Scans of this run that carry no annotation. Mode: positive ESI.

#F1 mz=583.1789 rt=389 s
Mass      Relative
207.0649  9999
208.0686  1421
369.1208  1416
179.0710  833
351.1078  693
370.1489  484
209.0717  344

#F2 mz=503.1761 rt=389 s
Mass      Relative
137.0608  9999
311.1248  4726
175.0751  4433
85.0279   2959
323.1276  2612
291.0988  1766
161.0592  1517
279.1064  1449
292.1069  1380
324.1239  1175

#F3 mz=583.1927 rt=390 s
Mass      Relative
207.0657  9999
208.0659  1778
369.1163  1669
179.0714  508
351.1041  500

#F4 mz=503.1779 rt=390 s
Mass      Relative
137.0603  9999
175.0757  4660
311.1299  3344
323.1282  2810
85.0281   2759
199.0748  2230
161.0565  2086
279.1052  1666
138.0605  1235
291.1012  1138

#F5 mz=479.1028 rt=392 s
Mass      Relative
317.0659  9999
318.0711  1614
85.0275   1175
97.0270   503
128.0355  410
245.1896  361
145.0596  347
416.0456  347

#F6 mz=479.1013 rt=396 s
Mass      Relative
317.0682  9999
318.0687  1583
85.0289   1437
145.0499  522
127.0377  487
317.1655  477

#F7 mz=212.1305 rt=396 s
Mass      Relative
197.1195  9999
196.1110  7674
198.1294  4208
195.1432  2477
182.0932  2353
184.1129  1610

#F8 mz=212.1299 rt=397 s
Mass      Relative
197.1139  9999
196.1112  8667
198.1264  2338
182.0964  2094
157.0829  1848
171.1499  1359

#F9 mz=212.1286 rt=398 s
Mass      Relative
197.1173  9999
196.1099  8597
198.1252  3285
171.1062  2202
182.0945  2202
196.1791  2062
156.1127  1853

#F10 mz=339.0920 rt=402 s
Mass      Relative
177.0560  9999
145.0269  4653
178.0638  1178
97.0265   884
177.1569  589
270.0988  518

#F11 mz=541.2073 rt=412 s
Mass      Relative
121.1016  9999
177.0563  5180
167.1066  3901
149.0980  2556
93.0687   1894
123.1157  1439
311.1440  1439
195.0650  1429
149.0594  1383
178.0580  1316

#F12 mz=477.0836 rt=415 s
Mass      Relative
301.0694  9999
302.0729  1996
303.0693  1276
303.1106  508
163.0358  499

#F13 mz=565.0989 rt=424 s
Mass      Relative
317.0671  9999
318.0702  1651
127.0352  1116
97.0299   934
85.0294   835
231.0476  789
87.0107   735
127.0808  717
249.1825  671
231.1326  581

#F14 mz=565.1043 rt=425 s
Mass      Relative
317.0652  9999
127.0368  2318
318.0733  1504
109.0306  1318
85.0261   779
159.0272  549
249.1526  513
99.0438   504
317.2276  504
69.0337   478

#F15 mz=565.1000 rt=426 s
Mass      Relative
317.0643  9999
127.0407  2566
318.0694  2209
109.0250  1227
145.0511  869
85.0280   788
105.0204  739
87.0040   536
143.0777  438
99.0445   414

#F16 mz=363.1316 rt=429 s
Mass      Relative
177.0550  9999
151.0755  1820
123.0807  1487
178.0553  1378
145.0259  1356
95.0868   1349
125.0619  1175
81.0682   914
195.0681  710
109.0652  674

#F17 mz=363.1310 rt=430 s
Mass      Relative
177.0548  9999
151.0730  2566
145.0281  2180
125.0588  1748
95.0854   1274
123.0784  1268
178.0594  1151
79.0538   871
105.0704  631
169.0858  608

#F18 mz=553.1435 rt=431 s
Mass      Relative
391.1030  9999
392.1030  2224
207.0668  1636
177.0563  770
125.0588  659
151.0723  635
393.0995  635
127.0414  500
169.0829  469
394.1036  421

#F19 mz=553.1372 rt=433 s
Mass      Relative
391.1037  9999
392.1076  2661
207.0627  1371
151.0722  961
177.0517  608
393.1036  595
169.0842  583
85.0348   440
394.1176  384
127.0367  366

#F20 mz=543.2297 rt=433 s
Mass      Relative
177.0536  9999
121.1020  9262
169.1222  8319
179.0684  7402
311.1480  4685
197.0831  4079
167.1095  4025
149.0976  3864
123.1184  3484
93.0705   2510

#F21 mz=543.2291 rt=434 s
Mass      Relative
121.1020  9999
169.1208  5986
179.0695  5673
177.0565  4860
149.0955  4587
167.1067  4343
311.1475  3198
197.0798  3061
123.1183  2502
331.1765  2178

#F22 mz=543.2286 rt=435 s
Mass      Relative
121.1005  9999
149.0959  7519
179.0719  6279
167.1059  5766
197.0800  5073
177.0553  4926
169.1214  3681
311.1457  3664
123.1160  3423
345.1691  1832

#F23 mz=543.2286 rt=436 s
Mass      Relative
121.1019  9999
179.0683  5703
167.1074  5683
149.0968  4665
311.1495  3535
169.1230  3379
177.0539  3093
197.0798  2451
123.1158  2021
507.2196  1276

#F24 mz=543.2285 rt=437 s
Mass      Relative
121.1015  9999
179.0695  5497
167.1068  5444
149.0966  4448
169.1227  3593
197.0791  3337
311.1474  2920
177.0551  2715
123.1164  1778
107.0852  1237

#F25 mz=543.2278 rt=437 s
Mass      Relative
121.1009  9999
167.1070  7944
149.0949  6367
179.0696  6318
177.0552  3659
197.0797  3491
311.1445  3083
169.1210  2593
123.1177  1964
150.0961  1755

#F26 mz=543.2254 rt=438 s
Mass      Relative
121.1006  9999
149.0951  6157
167.1060  5986
179.0702  5912
197.0812  3908
177.0542  3554
311.1492  3369
169.1221  2624
123.1187  2102
93.0705   1564

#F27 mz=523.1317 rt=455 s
Mass      Relative
361.0905  9999
362.0912  2405
291.2685  1189
149.1251  616
317.0657  515
105.0231  473
109.0996  473
217.2289  464
363.1004  464
95.0917   430

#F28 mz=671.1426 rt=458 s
Mass      Relative
207.0660  9999
369.1156  1622
303.0464  1022
177.0564  966
208.0726  854
370.1187  760
351.1207  657
339.1035  572
291.2886  469

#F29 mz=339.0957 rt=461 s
Mass      Relative
177.0531  9999
145.0263  2607
178.0565  1345
85.0254   546
146.0246  418
117.0344  403
135.0822  374

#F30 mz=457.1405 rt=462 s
Mass      Relative
231.1360  9999
185.1313  1897
232.1443  1775
187.1468  1645
189.0888  1439
249.1399  1279
131.0826  1044
203.1416  746
207.0970  632
186.1388  624

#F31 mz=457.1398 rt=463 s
Mass      Relative
231.1367  9999
189.0941  2842
185.1330  2534
249.1484  1996
232.1413  1439
353.1445  1113
213.1271  931
187.1514  864
131.0849  796
203.1420  710

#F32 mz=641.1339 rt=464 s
Mass      Relative
177.0551  9999
178.0580  1455
303.0435  1340
321.0972  1194
339.1130  870
127.0374  476
145.0391  445
304.0516  368
340.1253  330

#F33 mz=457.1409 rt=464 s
Mass      Relative
231.1385  9999
185.1303  2749
232.1413  1820
189.0986  1800
249.1576  1203
203.1415  1119
187.1474  948
207.1037  948
191.1301  881
190.0896  843

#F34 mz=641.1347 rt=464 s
Mass      Relative
177.0547  9999
303.0527  1566
339.1080  1125
321.0973  612
145.0277  500
178.0605  496
179.0632  400
304.0551  304

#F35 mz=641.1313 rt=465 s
Mass      Relative
177.0554  9999
303.0483  1771
339.1080  1476
178.0592  1457
321.0943  649
304.0597  473
145.0285  442
195.0667  398
340.1058  384

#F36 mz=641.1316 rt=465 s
Mass      Relative
177.0544  9999
303.0451  1863
339.1043  1239
321.0933  996
178.0604  870
411.1404  380
340.1048  357
195.0640  331

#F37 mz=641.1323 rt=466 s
Mass      Relative
177.0543  9999
339.1117  1183
303.0515  1168
178.0589  1014
145.0465  531
321.0931  496
340.1117  323

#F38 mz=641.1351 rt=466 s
Mass      Relative
177.0545  9999
303.0480  1457
178.0569  1070
321.0953  819
339.1131  781

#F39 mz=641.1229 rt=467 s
Mass      Relative
177.0551  9999
178.0579  1929
321.0987  1186
339.1117  1122
303.0589  1111
145.0253  392

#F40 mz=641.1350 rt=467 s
Mass      Relative
177.0543  9999
178.0567  1551
321.0916  1025
303.0522  952
339.1073  829
340.1047  498
71.0470   347

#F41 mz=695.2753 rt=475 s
Mass      Relative
167.0339  9999
291.0860  9525
177.0554  7875
309.0999  4455
97.0270   3061
207.1370  2119
292.0931  1902
245.0795  987
310.1015  980
273.0721  878

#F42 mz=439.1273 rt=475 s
Mass      Relative
231.1366  9999
185.1329  9340
131.0857  3335
232.1421  1968
213.1322  1334
187.1472  1233
335.1397  1030
145.0964  549
131.1401  532
214.1559  515

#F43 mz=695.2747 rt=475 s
Mass      Relative
167.0344  9999
177.0549  9516
291.0865  9447
97.0275   4062
309.0962  3518
207.1375  2524
292.0906  2134
178.0568  1423
273.0794  801
245.0777  796

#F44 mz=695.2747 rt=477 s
Mass      Relative
177.0544  9999
291.0862  9828
167.0341  9774
309.0951  4960
97.0280   3435
207.1368  2629
292.0894  2356
273.0738  1268
245.0834  1184
168.0363  1075

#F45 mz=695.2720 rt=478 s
Mass      Relative
167.0352  9999
291.0872  9726
177.0567  9062
309.0961  4770
97.0295   3637
207.1386  2744
292.0934  2435
178.0606  1128
245.0806  1069
168.0352  997

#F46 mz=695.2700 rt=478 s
Mass      Relative
291.0867  9999
167.0338  8896
177.0540  6782
309.0966  4514
207.1368  3047
97.0294   2383
292.0888  1734
245.0823  803
178.0596  660
310.1010  573

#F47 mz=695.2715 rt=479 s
Mass      Relative
291.0855  9999
167.0341  8832
177.0544  7924
309.0959  4282
97.0279   3530
292.0875  2353
207.1366  1894
245.0818  1431
178.0589  1306
168.0395  798

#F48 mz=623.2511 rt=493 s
Mass      Relative
249.1489  9999
177.0555  5214
250.1560  1946
393.1884  1504
411.2072  1324
375.1044  1178
221.1769  988
175.0392  967
231.1321  947
587.2508  925

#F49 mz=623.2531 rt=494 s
Mass      Relative
249.1489  9999
177.0560  5039
250.1499  2033
175.0417  1379
267.1608  1349
411.1970  1240
375.1044  1131
375.1531  843
249.2347  754
394.2057  724

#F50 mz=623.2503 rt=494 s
Mass      Relative
249.1522  9999
177.0554  3791
250.1506  2541
175.0370  1523
375.1143  1282
231.1382  882
267.1551  882
203.1411  788
393.1985  788
178.0574  767

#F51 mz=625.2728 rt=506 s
Mass      Relative
249.1488  9999
411.2036  1892
177.0554  1802
250.1548  1710
221.1493  1501
179.0715  1356
267.1595  1119
393.1996  1083
412.1907  546
375.2240  537

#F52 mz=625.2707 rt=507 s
Mass      Relative
249.1496  9999
177.0535  1804
250.1537  1479
411.2009  1406
179.0699  1307
267.1620  1301
393.2053  829
197.0789  681
221.1607  552
198.0996  534

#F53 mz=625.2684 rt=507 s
Mass      Relative
249.1490  9999
177.0538  2069
411.2069  1601
250.1529  1560
267.1575  1416
179.0737  1400
231.1421  1050
393.1912  928
147.1154  764
203.1400  705

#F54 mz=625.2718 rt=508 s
Mass      Relative
249.1489  9999
250.1536  1874
177.0534  1352
411.1997  1140
267.1618  956
179.0711  935
393.1922  838
375.1815  575
221.1555  399
394.1912  338

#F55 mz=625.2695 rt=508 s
Mass      Relative
249.1486  9999
250.1515  2207
177.0560  1460
179.0725  1273
411.2006  1207
393.1976  1103
267.1631  1025
221.1562  831
412.2023  716
197.0847  680

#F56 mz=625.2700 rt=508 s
Mass      Relative
249.1491  9999
411.2015  1551
179.0717  1454
177.0576  1100
393.1938  969
221.1544  918
267.1603  896
250.1514  765
147.1169  526
197.0784  448

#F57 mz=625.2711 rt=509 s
Mass      Relative
249.1488  9999
250.1529  1799
177.0547  1484
411.2075  1410
179.0713  1229
221.1520  956
393.1861  921
197.0796  868
267.1602  588
412.1979  553

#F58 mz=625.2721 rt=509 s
Mass      Relative
249.1486  9999
177.0556  1344
393.1956  1326
250.1560  1127
411.2058  1106
179.0727  1063
221.1541  908
147.1190  638
267.1636  573
231.1320  547

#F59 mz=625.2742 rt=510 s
Mass      Relative
249.1492  9999
250.1525  1720
411.2078  1510
177.0538  1442
179.0725  1101
267.1588  978
231.1367  901
221.1578  882
393.1973  773
147.1182  569

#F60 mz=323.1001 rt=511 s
Mass      Relative
177.0546  9999
145.0291  1809
178.0594  1369
163.0394  798
149.0552  601
83.0618   513
146.0287  461
262.1423  461
201.1273  447
145.0858  388

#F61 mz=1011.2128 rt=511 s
Mass      Relative
541.1010  9999
542.1093  2617
325.0934  1952
163.0369  1218
865.1868  930
326.1013  635
325.1439  597
543.1265  529
663.7833  454
669.1634  424

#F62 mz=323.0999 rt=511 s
Mass      Relative
177.0551  9999
145.0277  3413
178.0590  1266
117.0348  678
146.0275  363
163.0462  325
83.0463   306

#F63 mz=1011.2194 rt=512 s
Mass      Relative
541.0972  9999
325.0936  3506
542.0953  3103
865.2394  1269
865.1700  1206
543.0969  989
163.0374  587
541.2853  555
309.1263  442
829.7029  426

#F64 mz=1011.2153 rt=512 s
Mass      Relative
541.1011  9999
542.0997  2729
325.0950  2187
542.1770  1047
865.1767  724
163.0403  578
543.1063  453
866.1678  453
541.3162  385
435.1469  318

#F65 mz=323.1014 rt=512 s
Mass      Relative
177.0549  9999
145.0284  2195
178.0574  1228
189.0687  372
179.0764  345
146.0335  341
111.0426  326

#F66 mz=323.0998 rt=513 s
Mass      Relative
177.0550  9999
178.0602  1341
145.0311  1276
117.0324  516
163.0383  395
247.0646  360
146.0324  330

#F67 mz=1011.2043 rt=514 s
Mass      Relative
541.1015  9999
325.0922  2510
542.1035  2160
865.2047  1165
866.1936  803
163.0360  751
543.1127  428
326.1076  310

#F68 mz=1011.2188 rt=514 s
Mass      Relative
541.0989  9999
542.1044  2228
325.0969  1616
865.1479  1034
163.0390  879
865.2087  821
866.1824  494
543.1085  473

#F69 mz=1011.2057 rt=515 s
Mass      Relative
541.0985  9999
542.1016  2467
325.0894  2228
865.2010  1017
163.0432  652
866.1727  610
326.0927  568
543.1021  511
865.3585  443

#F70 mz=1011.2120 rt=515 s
Mass      Relative
541.0994  9999
542.1115  3037
325.0966  1955
163.0397  1367
543.1207  1030
865.1812  759
309.0950  561
866.1730  509
867.2069  482
564.8313  469

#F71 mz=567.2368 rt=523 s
Mass      Relative
191.1076  9999
179.0697  3093
209.1186  1726
353.1572  1617
192.1079  1335
173.0988  1260
335.1462  868
210.1216  847
99.0406   716
281.2566  695

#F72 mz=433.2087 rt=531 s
Mass      Relative
175.1108  9999
187.1470  4284
233.1526  3383
205.1590  2873
131.0866  2444
176.1175  1155
234.1610  1114
145.0994  1074
188.1516  859
105.0694  807

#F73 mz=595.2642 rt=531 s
Mass      Relative
233.1524  9999
205.1561  1296
234.1525  1204
187.1429  1084
163.1122  799
433.2472  662
183.0616  515
119.1566  496
397.2100  496
175.1134  450

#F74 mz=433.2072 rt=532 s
Mass      Relative
175.1128  9999
187.1474  4260
205.1571  3816
233.1512  2230
163.1092  1949
176.1145  1695
131.0869  1387
145.1011  1061
165.0517  970
215.1356  925

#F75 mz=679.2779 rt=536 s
Mass      Relative
291.0859  9999
177.0549  7153
167.0348  6679
97.0276   3618
309.0912  3420
273.0742  1804
191.1434  1715
133.1018  1675
292.0877  1665
209.1576  1417

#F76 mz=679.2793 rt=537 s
Mass      Relative
177.0541  9999
291.0888  9647
167.0324  9106
309.1005  4052
97.0309   2541
209.1505  2189
292.0929  2130
191.1472  2099
245.0824  1404
168.0375  1167

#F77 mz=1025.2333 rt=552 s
Mass      Relative
555.1119  9999
556.1118  3454
879.1974  3396
880.2045  1698
325.0904  956
163.0366  882
541.1070  875
555.3055  504
542.0879  467
541.0619  415

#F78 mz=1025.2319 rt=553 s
Mass      Relative
555.1104  9999
880.1964  2470
879.1823  2427
556.1125  2196
879.2383  2159
325.0905  1649
163.0392  734
881.1938  597
542.0853  523
541.0958  510

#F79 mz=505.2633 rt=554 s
Mass      Relative
235.1321  9999
236.1328  2199
145.0980  1470
469.2650  1243
147.1150  1172
236.1886  801
131.0853  668
171.1149  668
235.2613  658
189.2139  555

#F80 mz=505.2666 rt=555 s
Mass      Relative
235.1325  9999
236.1402  1642
145.1008  1350
189.1358  900
147.1146  684
171.1105  641
469.2652  458
470.2492  458
171.1395  450
189.1821  450

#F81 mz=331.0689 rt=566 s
Mass      Relative
315.0521  9999
270.0506  4315
316.0582  3355
119.0805  3013
133.0997  2602
131.0821  2021
191.1411  1952
145.0978  1918
240.1648  1849
81.0667   1814

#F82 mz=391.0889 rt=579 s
Mass      Relative
376.0709  9999
359.0799  9848
179.0361  9316
197.0446  9085
180.0380  6716
153.0406  4583
331.0725  4427
331.1137  4427
389.0883  3893

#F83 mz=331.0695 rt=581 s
Mass      Relative
316.0558  9999
298.0511  1410
317.0714  831
270.0448  770
271.0605  564
197.1383  533
168.0036  518
211.1425  472
135.0459  450
135.0779  419

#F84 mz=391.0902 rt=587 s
Mass      Relative
376.0792  9999
361.0551  9515
359.0726  6206
345.0553  5944
331.0862  2352
194.0638  1967
377.0762  1907
193.0504  1865
333.0592  1825
358.0699  1562

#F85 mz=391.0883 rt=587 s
Mass      Relative
376.0767  9999
361.0573  9235
359.0709  8665
345.0636  5282
183.0325  3369
331.0787  3162
377.0736  3023
333.0582  2731
362.0599  2509
358.0687  1955

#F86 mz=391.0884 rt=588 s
Mass      Relative
376.0789  9999
361.0549  8501
345.0580  6562
359.0757  5117
331.0783  3489
362.0602  3038
344.0593  2485
183.0291  2476
377.0766  1753
346.0622  1736

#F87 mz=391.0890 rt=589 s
Mass      Relative
376.0786  9999
361.0557  7956
345.0587  4818
359.0742  4039
183.0276  2933
194.0550  2400
377.0838  2257
331.0797  1996
358.0621  1623
333.0653  1618

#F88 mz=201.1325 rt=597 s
Mass      Relative
81.0693   9999
95.0852   8119
137.1337  2168
69.0707   1920
79.0522   1512
155.1427  1341
105.0714  1308
82.0722   1244
96.0900   1084
147.1180  1084

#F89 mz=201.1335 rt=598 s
Mass      Relative
81.0689   9999
95.0851   7851
137.1337  2634
69.0698   1745
67.0523   1634
105.0692  1294
82.0744   1246
79.0529   1158
155.1398  1079
99.0757   849

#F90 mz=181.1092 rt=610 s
Mass      Relative
107.0863  9999
93.0699   8598
121.1012  5161
135.1196  5029
79.0545   3928
145.1002  3332
91.0560   3288
105.0694  3188
95.0859   3154
81.0695   2827

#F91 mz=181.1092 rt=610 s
Mass      Relative
107.0861  9999
93.0696   9892
135.1171  6552
121.1018  6352
91.0552   5214
95.0864   4775
163.1114  4074
81.0707   3755
79.0550   3510
105.0690  2893

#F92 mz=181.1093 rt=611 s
Mass      Relative
93.0698   9999
107.0854  9862
135.1157  7592
121.1015  5327
95.0856   5185
79.0542   4536
163.1106  3742
105.0697  3181
91.0545   3091
119.0867  2120

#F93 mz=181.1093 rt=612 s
Mass      Relative
107.0844  9999
93.0708   6406
135.1172  5170
121.1007  4792
91.0547   3667
79.0531   3596
121.0623  2585
105.0705  2534
163.1136  2445
95.0843   2329

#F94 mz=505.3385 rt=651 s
Mass      Relative
235.1683  9999
161.1338  4228
236.1706  1494
217.1558  1009
162.1381  868
105.0732  543
159.1149  426
189.1604  312

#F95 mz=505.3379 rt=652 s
Mass      Relative
235.1693  9999
161.1334  5107
236.1739  2461
217.1594  1407
121.1005  709
162.1389  444
237.1743  444
159.1187  417
105.0688  379
218.1568  303

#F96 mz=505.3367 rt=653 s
Mass      Relative
235.1691  9999
161.1313  4362
236.1710  1473
217.1563  1391
162.1313  464
159.1162  429
81.0693   379

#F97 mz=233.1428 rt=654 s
Mass      Relative
105.0696  9999
161.1325  9384
81.0703   2309
119.0858  2274
133.1019  2112
121.1022  1533
159.1175  1310
93.0712   1198
91.0548   1177
79.0556   731

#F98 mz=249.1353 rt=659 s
Mass      Relative
105.0692  9999
147.1167  7944
175.1134  3828
119.0855  1990
175.1413  1792
145.1024  1660
91.0544   1439
203.1418  1366
133.1054  1139
148.1208  963

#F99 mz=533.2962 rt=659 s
Mass      Relative
249.1484  9999
221.1540  1704
250.1534  1614
147.1161  900
267.1580  814
231.1374  793
191.1063  707
203.1444  677

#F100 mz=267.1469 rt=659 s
Mass      Relative
147.1160  9999
105.0701  4089
203.1397  3794
175.1449  2861
175.1103  2470
191.1047  2278
145.1007  1930
119.0825  1775
133.1030  1694
165.0905  1308

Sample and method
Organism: Eremophila sturtii
Mass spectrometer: micrOTOF-Q II
Phylogenetic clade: h
Material: leaf extract
Setting: eremean
Study: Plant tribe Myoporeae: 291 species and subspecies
